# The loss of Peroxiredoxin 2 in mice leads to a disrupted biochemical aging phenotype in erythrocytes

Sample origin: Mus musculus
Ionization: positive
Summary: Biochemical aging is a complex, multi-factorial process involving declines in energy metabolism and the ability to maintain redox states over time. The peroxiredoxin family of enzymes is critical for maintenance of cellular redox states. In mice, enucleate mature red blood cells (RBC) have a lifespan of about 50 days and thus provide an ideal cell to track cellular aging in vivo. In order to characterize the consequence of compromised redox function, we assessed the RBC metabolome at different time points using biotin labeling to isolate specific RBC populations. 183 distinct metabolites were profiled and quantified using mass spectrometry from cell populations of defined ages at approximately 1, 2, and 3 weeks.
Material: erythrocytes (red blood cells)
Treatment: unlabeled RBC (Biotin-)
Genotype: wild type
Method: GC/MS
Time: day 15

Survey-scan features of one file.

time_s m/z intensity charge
325 174.0 8.4e4 -
325 117.2 6.8e4 -
325 152.0 6.4e4 -
325 78.1 6.2e4 -
325 204.0 6.0e4 -
325 191.1 2.6e5 -
325 146.2 2.3e5 -
325 151.1 2.3e5 -
325 130.2 2.0e5 -
325 232.0 2.0e5 -
325 100.1 1.8e5 -
325 132.9 1.7e5 -
325 209.1 1.6e5 -
325 206.1 1.3e5 -
325 226.2 1.3e5 -
325 59.1 1.2e5 -
325 219.5 1.1e5 -
325 155.0 1.1e5 -
325 133.3 9.0e4 -
325 252.1 8.5e4 -
325 131.8 7.6e4 -
325 115.1 7.5e4 -
325 159.2 6.1e4 -
326 281.2 1.0e5 -
327 120.3 6.0e4 -
327 98.0 1.7e5 -
327 120.0 8.5e4 -
327 55.1 1.5e5 -
327 82.1 8.9e4 -
327 57.2 8.4e4 -
327 97.3 7.5e4 -
327 125.2 2.2e5 -
327 206.6 1.5e5 -
327 68.2 7.2e4 -
328 86.1 1.4e5 -
328 112.1 1.3e5 -
328 205.5 9.2e4 -
328 54.1 7.6e4 -
328 186.1 6.3e4 -
329 58.1 1.5e5 -
329 66.2 9.0e4 -
329 206.1 6.0e4 -
330 71.7 8.9e4 -
331 96.1 9.9e4 -
331 188.1 9.2e4 -
332 102.1 1.5e5 -
332 119.1 6.0e4 -
333 392.0 9.4e4 -
333 131.3 6.0e4 -
333 392.2 6.7e4 -
334 205.1 2.6e5 -
334 146.4 2.3e5 -
334 100.1 2.1e5 -
334 208.1 2.0e5 -
334 209.1 1.9e5 -
334 192.1 1.8e5 -
334 189.2 1.8e5 -
334 191.1 1.6e5 -
334 168.1 1.2e5 -
334 193.1 1.0e5 -
334 59.1 8.2e4 -
334 219.0 7.7e4 -
334 150.6 7.3e4 -
334 224.3 2.6e5 -
334 206.2 1.6e5 -
334 216.2 1.5e5 1
334 99.9 1.5e5 -
334 219.3 1.3e5 -
334 190.7 1.0e5 -
334 252.1 9.1e4 -
334 71.0 7.7e4 -
334 280.4 7.5e4 -
334 172.1 7.4e4 -
334 190.1 7.1e4 -
334 151.2 6.9e4 -
334 174.1 6.8e4 -
334 247.1 6.6e4 -
334 103.1 6.4e4 -
334 232.1 6.4e4 -
334 148.1 2.3e5 -
334 133.1 1.6e5 -
334 130.8 1.1e5 -
334 187.8 9.5e4 -
334 66.1 7.1e4 -
334 84.2 6.7e4 -
334 95.8 6.3e4 -
336 209.3 9.6e4 -
336 96.1 8.8e4 -
337 55.1 6.4e4 -
337 50.4 7.2e4 -
337 198.1 1.2e5 1
337 120.1 1.0e5 1
337 190.6 6.0e4 -
338 130.9 2.6e5 -
338 146.1 2.4e5 -
338 149.1 2.2e5 -
338 71.1 1.7e5 -
338 76.1 1.6e5 -
338 266.1 1.4e5 -
338 152.1 1.1e5 -
338 223.0 7.0e4 -
338 222.2 6.2e4 -
338 180.1 6.1e4 -
338 224.2 6.0e4 -
338 177.1 2.2e5 -
338 99.9 2.2e5 1
338 133.1 1.9e5 -
338 243.2 1.7e5 1
338 221.2 1.5e5 -
338 175.0 1.1e5 -
338 191.1 1.0e5 -
338 168.1 9.8e4 -
338 150.1 9.3e4 -
338 58.1 9.2e4 -
338 316.2 9.0e4 -
338 119.0 9.0e4 -
338 135.2 8.5e4 -
338 132.2 8.4e4 -
338 70.0 8.2e4 -
338 176.1 7.8e4 -
338 158.3 7.5e4 -
338 178.4 7.3e4 -
338 242.3 7.2e4 -
338 134.1 6.8e4 -
338 66.1 6.4e4 -
338 78.1 6.3e4 -
338 143.1 6.3e4 -
338 283.2 6.2e4 -
338 117.1 6.1e4 -
338 281.1 2.1e5 -
338 131.1 1.9e5 -
338 100.1 1.9e5 1
338 59.1 1.5e5 -
338 188.2 1.3e5 -
338 282.2 9.8e4 -
338 265.1 6.1e4 -
339 68.6 9.5e4 -
339 119.6 6.1e4 -
340 96.1 9.9e4 -
341 193.1 7.6e4 -
341 56.1 8.3e4 -
341 206.2 7.1e4 -
342 71.3 7.9e4 -
342 392.2 7.1e4 -
342 99.2 5.9e4 -
343 86.1 1.0e5 -
343 69.7 6.3e4 -
343 71.5 6.7e4 -
343 120.1 6.6e4 -
344 144.2 1.3e5 -
344 206.4 7.0e4 -
344 190.8 6.9e4 -
344 130.1 2.2e5 -
344 174.2 1.0e5 1
345 202.2 1.1e5 -
345 131.1 8.6e4 -
346 66.3 6.9e4 -
346 209.1 9.6e4 -
346 206.3 1.3e5 -
347 68.6 8.0e4 -
347 281.2 2.0e5 -
347 210.6 7.1e4 -
347 133.0 1.1e5 -
347 255.2 6.0e4 1
348 211.1 2.8e5 1
348 227.0 6.9e4 -
348 146.1 6.7e4 -
348 133.2 6.0e4 -
349 74.1 1.6e5 -
349 146.6 1.6e5 -
349 76.1 1.2e5 -
349 253.1 1.2e5 -
349 56.2 7.0e4 -
349 173.4 1.6e5 -
349 95.4 9.7e4 -
349 206.5 9.5e4 -
350 96.1 6.4e4 -
352 133.1 1.0e5 -
352 206.0 6.7e4 -
352 188.1 1.0e5 -
352 59.1 6.1e4 -
353 76.4 8.5e4 -
353 191.9 6.5e4 -
354 209.1 1.2e5 -
354 66.0 9.7e4 -
354 281.2 1.3e5 -
355 206.0 8.3e4 -
355 189.1 8.5e4 -
355 149.1 8.3e4 -
355 267.0 7.0e4 -
355 146.0 6.4e4 -
357 96.1 8.2e4 -
357 206.4 1.3e5 -
357 119.8 7.3e4 -
357 192.1 1.2e5 -
360 59.1 9.4e4 -
360 133.0 8.8e4 -
360 145.0 8.2e4 -
360 96.1 8.0e4 -
360 132.1 6.4e4 -
